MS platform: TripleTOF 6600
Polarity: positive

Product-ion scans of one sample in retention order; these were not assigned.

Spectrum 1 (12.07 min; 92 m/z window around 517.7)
"peak","mz","RA"
"1","359.7887","7"
"2","371.7921","29"
"3","372.7904","9"
"4","404.7898","19"
"5","417.7978","6"
"6","439.8009","16"
"7","441.7984","96"
"8","442.7998","37"
"9","443.7977","30"
"10","444.7981","7"
"11","445.7918","100"
"12","446.7917","27"
"13","447.7929","22"
"14","449.7849","62"
"15","450.7863","12"
"16","459.8104","15"
"17","463.7995","15"
"18","467.8001","8"
"19","482.8215","16"
"20","483.8232","7"
"21","486.8186","16"
"22","487.8162","6"

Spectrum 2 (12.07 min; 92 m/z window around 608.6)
"peak","mz","RA"
"1","355.0682","100"
"2","432.8436","41"
"3","441.7950","99"
"4","454.7742","49"
"5","475.6655","44"
"6","481.7217","44"
"7","500.8451","44"
"8","501.7520","57"
"9","505.6791","44"
"10","509.6410","41"
"11","509.7223","43"
"12","521.7047","41"
"13","522.6932","46"
"14","523.6848","71"
"15","536.7863","45"
"16","552.7251","57"
"17","557.6918","56"
"18","558.7148","49"
"19","563.7498","45"
"20","567.3480","42"
"21","570.7557","43"
"22","609.7805","50"

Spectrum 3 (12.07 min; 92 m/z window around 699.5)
"peak","mz","RA"
"1","527.7341","44"
"2","548.6642","48"
"3","554.7229","47"
"4","562.6185","45"
"5","562.7618","64"
"6","569.1598","53"
"7","575.6580","76"
"8","576.6707","65"
"9","581.7304","52"
"10","586.6356","58"
"11","589.6609","54"
"12","595.6475","60"
"13","595.7740","54"
"14","597.6435","43"
"15","603.5696","51"
"16","606.5924","43"
"17","622.6179","42"
"18","635.7565","42"
"19","636.6414","100"
"20","643.6616","56"
"21","644.5323","50"
"22","644.6998","44"

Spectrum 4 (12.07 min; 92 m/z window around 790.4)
"peak","mz","RA"
"1","288.9196","58"
"2","497.7188","65"
"3","588.6368","77"
"4","591.6840","71"
"5","593.6506","58"
"6","603.5541","58"
"7","604.6086","85"
"8","628.7075","93"
"9","636.5953","67"
"10","642.6084","60"
"11","643.6056","60"
"12","644.5002","60"
"13","646.7483","61"
"14","655.5753","58"
"15","673.5910","82"
"16","691.5231","77"
"17","696.5137","98"
"18","696.7349","63"
"19","713.6216","92"
"20","728.6672","100"
"21","750.7380","94"
"22","766.6431","59"

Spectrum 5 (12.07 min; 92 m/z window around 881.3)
"peak","mz","RA"
"1","585.6104","69"
"2","597.5828","93"
"3","625.7390","72"
"4","643.6287","65"
"5","654.6547","73"
"6","664.7165","66"
"7","666.6904","66"
"8","676.5654","66"
"9","678.6229","75"
"10","686.6378","100"
"11","698.6386","92"
"12","704.6330","84"
"13","713.4952","89"
"14","717.0904","64"
"15","738.6257","60"
"16","748.5432","78"
"17","753.5689","70"
"18","766.6102","70"
"19","767.6208","97"
"20","769.6354","66"
"21","826.6041","82"
"22","836.6357","64"

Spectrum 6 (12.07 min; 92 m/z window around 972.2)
"peak","mz","RA"
"1","634.5352","59"
"2","640.6376","67"
"3","674.5669","57"
"4","686.6471","81"
"5","706.5766","55"
"6","712.5284","55"
"7","724.5522","79"
"8","733.5771","95"
"9","735.4917","64"
"10","741.5867","100"
"11","749.6090","56"
"12","752.5645","64"
"13","757.6378","81"
"14","771.6393","61"
"15","778.5422","66"
"16","782.5501","62"
"17","783.6545","74"
"18","797.5164","58"
"19","808.5701","58"
"20","834.5349","93"
"21","838.9446","64"
"22","846.4500","85"

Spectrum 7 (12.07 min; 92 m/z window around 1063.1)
"peak","mz","RA"
"1","654.5253","72"
"2","717.5117","100"
"3","756.5249","68"
"4","791.5703","53"
"5","806.6604","53"
"6","823.8469","54"
"7","826.4809","54"
"8","833.4418","99"
"9","841.5113","90"
"10","851.4503","91"
"11","852.3911","73"
"12","853.5375","82"
"13","860.5556","64"
"14","868.5714","78"
"15","871.3190","55"
"16","883.5452","55"
"17","929.5385","57"
"18","943.5131","67"
"19","961.2756","58"
"20","999.5173","49"
"21","1005.4356","49"
"22","1019.6957","50"

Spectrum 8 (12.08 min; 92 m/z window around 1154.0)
"peak","mz","RA"
"1","777.7018","37"
"2","785.5514","43"
"3","854.6087","42"
"4","861.4663","67"
"5","873.3951","51"
"6","888.3939","34"
"7","890.4381","100"
"8","899.4625","46"
"9","916.4209","43"
"10","928.9670","41"
"11","944.4308","47"
"12","952.3613","35"
"13","969.4725","54"
"14","988.4260","36"
"15","997.8064","45"
"16","999.6838","54"
"17","1002.5676","45"
"18","1005.5180","55"
"19","1011.3773","64"
"20","1013.4255","37"
"21","1045.4271","50"
"22","1072.4240","56"

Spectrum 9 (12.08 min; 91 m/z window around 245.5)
"peak","mz","RA"
"1","137.9614","11"
"2","141.9543","9"
"3","149.0206","19"
"4","182.9584","30"
"5","190.9366","12"
"6","205.0826","13"
"7","207.0287","12"
"8","208.9421","12"
"9","214.9146","18"
"10","217.1031","19"
"11","223.0606","35"
"12","223.9855","25"
"13","230.8878","16"
"14","238.9110","10"
"15","239.0873","14"
"16","240.9106","13"
"17","269.9545","100"
"18","271.9530","87"
"19","273.9499","16"
"20","274.2696","11"
"21","279.1551","21"
"22","281.0475","18"

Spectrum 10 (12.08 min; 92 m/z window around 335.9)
"peak","mz","RA"
"1","258.8608","13"
"2","272.8775","10"
"3","281.0479","100"
"4","282.0492","24"
"5","283.0445","14"
"6","297.0782","69"
"7","298.0783","24"
"8","299.0665","23"
"9","300.0745","7"
"10","300.8750","13"
"11","301.1383","63"
"12","302.1408","8"
"13","308.0872","13"
"14","313.9024","16"
"15","333.2001","8"
"16","339.1774","13"
"17","351.2072","9"
"18","355.0647","8"
"19","358.8878","12"
"20","360.8858","19"
"21","371.0993","10"
"22","371.3143","8"

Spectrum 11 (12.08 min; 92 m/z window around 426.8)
"peak","mz","RA"
"1","367.7956","14"
"2","371.7895","24"
"3","375.7861","13"
"4","393.2957","16"
"5","399.3411","16"
"6","402.7998","20"
"7","404.7875","32"
"8","408.7877","17"
"9","421.3289","15"
"10","425.2148","15"
"11","429.0833","17"
"12","431.8129","13"
"13","432.8867","15"
"14","441.7990","30"
"15","442.7982","13"
"16","443.7993","14"
"17","445.7934","42"
"18","446.7879","17"
"19","447.7910","26"
"20","449.7894","100"
"21","450.7913","22"
"22","467.7905","15"

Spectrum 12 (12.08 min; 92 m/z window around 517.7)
"peak","mz","RA"
"1","359.7920","7"
"2","371.7894","25"
"3","372.7941","11"
"4","404.7893","18"
"5","413.7974","6"
"6","439.8025","12"
"7","441.7979","96"
"8","442.7999","35"
"9","443.7961","28"
"10","444.7984","6"
"11","445.7919","100"
"12","446.7945","29"
"13","447.7903","18"
"14","449.7867","47"
"15","450.7888","11"
"16","459.8112","15"
"17","460.8055","6"
"18","463.8030","14"
"19","467.7966","7"
"20","482.8228","13"
"21","486.8205","11"
"22","545.3737","12"
